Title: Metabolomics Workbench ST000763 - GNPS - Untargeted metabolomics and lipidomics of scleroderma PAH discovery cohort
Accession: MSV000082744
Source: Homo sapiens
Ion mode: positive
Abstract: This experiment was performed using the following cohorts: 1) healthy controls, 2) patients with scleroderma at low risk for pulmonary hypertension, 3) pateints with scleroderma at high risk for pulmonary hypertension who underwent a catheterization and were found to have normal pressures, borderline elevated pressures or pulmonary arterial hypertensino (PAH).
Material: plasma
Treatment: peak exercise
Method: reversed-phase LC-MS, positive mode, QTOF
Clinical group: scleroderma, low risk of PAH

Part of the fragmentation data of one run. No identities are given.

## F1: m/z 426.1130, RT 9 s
strong (>30%): 100.1116 426.1129
medium (5-30%): 216.9512 296.8680 327.2879 363.8473 365.9057 409.2351

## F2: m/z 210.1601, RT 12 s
strong (>30%): 126.0606 168.1064
medium (5-30%): 54.9376 59.0488 109.0334 127.9513 193.1331
weak (<5%): 85.0371 95.9641 100.1116

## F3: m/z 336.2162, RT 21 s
strong (>30%): 177.0351
medium (5-30%): 71.0350 88.0608 100.1082 230.0330 258.0195 283.0373 286.0134
weak (<5%): 194.0600 318.0406

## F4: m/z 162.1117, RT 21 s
strong (>30%): 102.0872 120.9616
medium (5-30%): 58.0636 60.0452 60.0860 85.0228 103.0348 132.0955

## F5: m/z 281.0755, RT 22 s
strong (>30%): 116.8915 281.0758
medium (5-30%): 114.8924 198.9568
weak (<5%): 138.9357 207.0131

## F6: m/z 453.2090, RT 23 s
strong (>30%): 453.2040
medium (5-30%): 354.9726
weak (<5%): 134.9998 136.9362 191.0421 207.0125 218.9413 240.1494 272.9089 273.0826 273.1076 288.9391 294.8760 296.8722 338.9959 355.0349 355.1222 370.2056 371.1218 392.9735 393.0740

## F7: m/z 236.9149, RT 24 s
strong (>30%): 136.9400 138.9373 236.9125

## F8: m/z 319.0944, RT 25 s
strong (>30%): 319.0942
medium (5-30%): 136.9393 138.9373 218.9427 220.9398 236.9147
weak (<5%): 234.9166 258.9589 274.9090

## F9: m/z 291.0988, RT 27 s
strong (>30%): 96.9266 291.0963
weak (<5%): 170.9997

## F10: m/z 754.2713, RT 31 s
strong (>30%): 368.1041 409.1634 425.1382
medium (5-30%): 367.9923 426.1436 454.1687 694.1628
weak (<5%): 350.0869 453.1757

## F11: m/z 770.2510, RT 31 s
strong (>30%): 425.1349 770.2515
medium (5-30%): 384.0807 409.1608

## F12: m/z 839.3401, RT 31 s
strong (>30%): 425.1368 453.1681
medium (5-30%): 839.3403

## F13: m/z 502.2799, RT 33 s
strong (>30%): 502.2808
medium (5-30%): 88.0774 88.1133 119.0862 415.2115
weak (<5%): 135.0793 281.1393

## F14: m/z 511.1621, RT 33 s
strong (>30%): 283.0448 437.1850 451.2131 453.1690 511.1691
medium (5-30%): 97.0764 245.0847 451.0634

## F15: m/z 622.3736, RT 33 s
strong (>30%): 219.1767 387.1775 437.1930 604.4024
medium (5-30%): 184.0763 203.1458 208.1002 208.1371 208.1826 324.1179 404.0735 404.2037 409.1630 415.2086 425.1301 426.1309 448.2486 453.1631 477.1447 605.2336 605.2926
weak (<5%): 121.1067

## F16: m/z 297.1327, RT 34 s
strong (>30%): 133.0643
medium (5-30%): 91.0529 105.0747 207.0302 279.1142
weak (<5%): 105.0656

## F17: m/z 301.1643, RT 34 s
strong (>30%): 113.0612 180.9785 240.9854 255.1240
medium (5-30%): 55.0250 136.9397 147.0185 185.0731 199.0863 212.0901 218.9420 227.1207 240.0879 244.9993 256.1001 284.1248 284.2402
weak (<5%): 55.0174 132.9309

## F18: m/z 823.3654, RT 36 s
strong (>30%): 437.1925 823.3615
medium (5-30%): 409.1614

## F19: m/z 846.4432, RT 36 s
strong (>30%): 415.2100 432.2368
medium (5-30%): 119.0856 281.1381 846.4391
weak (<5%): 135.0805

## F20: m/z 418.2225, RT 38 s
strong (>30%): 119.0852 120.0885 418.2163
medium (5-30%): 91.0558 121.0924 135.0786 327.1667
weak (<5%): 88.0809 111.0505 122.0955 130.0548 136.0828 267.1299 296.1065 383.2105 400.2018 401.1765 403.1904

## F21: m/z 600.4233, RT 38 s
strong (>30%): 600.4272
medium (5-30%): 169.1980 186.1595 186.2212 415.2451
weak (<5%): 99.1184 100.1120 101.1058 119.0895 133.0870 186.0120 186.1314 415.2091 438.1937

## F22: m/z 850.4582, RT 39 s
strong (>30%): 415.2105 416.2144 417.2170 418.2175 419.2192 433.2418 434.2406 435.2435
medium (5-30%): 119.0838 120.0889 135.0805 136.0843 281.1394 282.1371 298.1235 432.2352 436.1778 436.2510 437.1943 438.2010 453.1660 454.1765
weak (<5%): 435.1577

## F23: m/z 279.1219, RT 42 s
strong (>30%): 98.9756 158.9971 159.0333 201.0456 219.0533
medium (5-30%): 98.9972 149.0225 205.0938 219.0184 219.0948
weak (<5%): 261.1849

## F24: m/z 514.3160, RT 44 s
strong (>30%): 100.1133 119.0862 415.2118 514.3147
medium (5-30%): 83.0871 135.0804 281.1383

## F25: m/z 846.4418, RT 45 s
strong (>30%): 415.2110
medium (5-30%): 119.0863 281.1387 432.2383 846.4414

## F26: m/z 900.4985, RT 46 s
strong (>30%): 486.2979 514.3156
medium (5-30%): 415.2096 900.5012
weak (<5%): 100.1128 387.1936

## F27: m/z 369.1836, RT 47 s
strong (>30%): 313.1197 369.1830
medium (5-30%): 83.0506 175.0157 227.0441 257.0582
weak (<5%): 227.0614

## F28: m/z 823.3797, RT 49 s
strong (>30%): 437.1920 823.3773
medium (5-30%): 409.1720 455.1692

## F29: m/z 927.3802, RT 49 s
strong (>30%): 513.1798 867.3605 927.3819
medium (5-30%): 453.1555

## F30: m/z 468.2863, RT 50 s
strong (>30%): 468.2874
medium (5-30%): 100.1129 184.0733 451.1639
weak (<5%): 83.0871 331.1360 395.1074

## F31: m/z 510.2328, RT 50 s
strong (>30%): 395.1019 451.1638 493.2126
medium (5-30%): 331.1317 377.0891 387.1937 433.1512 510.2392

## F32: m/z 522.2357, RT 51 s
strong (>30%): 393.0864 449.1502
medium (5-30%): 260.9913 337.0247 505.2206 522.2386
weak (<5%): 437.1937

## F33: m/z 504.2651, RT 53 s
strong (>30%): 100.1130 443.9871
medium (5-30%): 83.0834 88.0773 88.1156 89.1107 119.0827 119.0926 120.0930 133.0646 217.1043 383.9713 417.2098 417.2350 424.3682 487.2097 487.2658

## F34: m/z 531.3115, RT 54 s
strong (>30%): 437.1961 475.1527 531.3061
medium (5-30%): 59.0622 88.1148 117.1096 351.1457 359.2289 411.1820 432.2167 453.1555 474.1361 489.1104
weak (<5%): 58.0705 117.0977 216.9546 453.1772

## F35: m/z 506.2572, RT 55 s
strong (>30%): 506.2591
medium (5-30%): 100.1136 102.1298 338.0285 444.0155 445.9730 447.1982
weak (<5%): 104.1050 394.0839 461.2356 462.1773

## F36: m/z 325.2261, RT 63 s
strong (>30%): 59.0626 325.2250
medium (5-30%): 265.1533
weak (<5%): 150.0277 238.1593

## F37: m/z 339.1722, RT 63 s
strong (>30%): 227.0426 283.1071 339.1724
medium (5-30%): 98.9779 127.0608 128.0610 129.0626 129.0723 158.9998 219.0172 219.0602 256.9633 278.8976
weak (<5%): 297.1636

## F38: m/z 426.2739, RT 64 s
strong (>30%): 88.1142 426.2751
medium (5-30%): 88.0757 100.1098 100.1167 136.9291 253.0130 283.0959 339.1778 366.1477 367.1526
weak (<5%): 83.0889 192.9940 196.9404 197.9519 366.1259

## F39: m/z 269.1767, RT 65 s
strong (>30%): 98.9846 100.9889 269.1796
medium (5-30%): 80.9765 155.0508 156.0497 157.0503 212.1121 213.1124
weak (<5%): 82.9806

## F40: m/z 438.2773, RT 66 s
strong (>30%): 438.2779
medium (5-30%): 100.1122
weak (<5%): 59.0650 83.0878 89.0625 227.0458 262.0488 283.1044 379.1433 421.3223 421.3353

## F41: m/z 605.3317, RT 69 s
strong (>30%): 338.9701 451.1708
medium (5-30%): 59.0624 100.1120 211.1023 256.9664 506.2042 545.0722

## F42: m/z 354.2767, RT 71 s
strong (>30%): 88.1133 354.2760
medium (5-30%): 88.0764 98.9852 267.1723
weak (<5%): 155.0470 211.1095

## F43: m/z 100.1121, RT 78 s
strong (>30%): 55.0578 83.0876 100.1142

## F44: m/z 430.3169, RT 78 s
strong (>30%): 430.3146
medium (5-30%): 142.1595 202.1797
weak (<5%): 100.1134 102.1259 113.0569 371.2424

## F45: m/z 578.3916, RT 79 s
strong (>30%): 520.3394
medium (5-30%): 184.0727 502.3309 578.3929

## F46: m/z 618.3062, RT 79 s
strong (>30%): 618.3066
medium (5-30%): 319.1936 502.2577 558.2833
weak (<5%): 100.1136 104.1071 162.9485 296.0626 439.1841 443.1807 455.1804 499.2106 558.1733

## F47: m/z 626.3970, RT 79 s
strong (>30%): 568.3396 626.3972
medium (5-30%): 113.0967 184.0726 461.2030 503.1840 527.2833 527.3046 550.3204 566.2370
weak (<5%): 104.1091

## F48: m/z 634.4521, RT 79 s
strong (>30%): 634.4481
medium (5-30%): 617.4235
weak (<5%): 89.0647 133.0858 177.1112 209.1172 221.1422 247.2057 291.2303 335.2493 335.2652 491.2850 491.3032 535.2554 574.2661 617.2061 632.4458

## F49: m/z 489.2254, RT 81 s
strong (>30%): 59.0631 472.2874
medium (5-30%): 100.1126 341.1326

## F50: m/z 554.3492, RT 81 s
strong (>30%): 184.0730 496.3399
medium (5-30%): 413.2652 455.2357 478.3240
weak (<5%): 100.1126 537.3996

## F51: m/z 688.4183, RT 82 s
strong (>30%): 688.4096
medium (5-30%): 503.3073 505.3521 629.3427
weak (<5%): 89.0621 133.0831 177.1111 221.1414 353.2148 485.2097 505.3778 628.2397 628.2820 629.4057 643.2596 653.3098 671.3248 671.5026
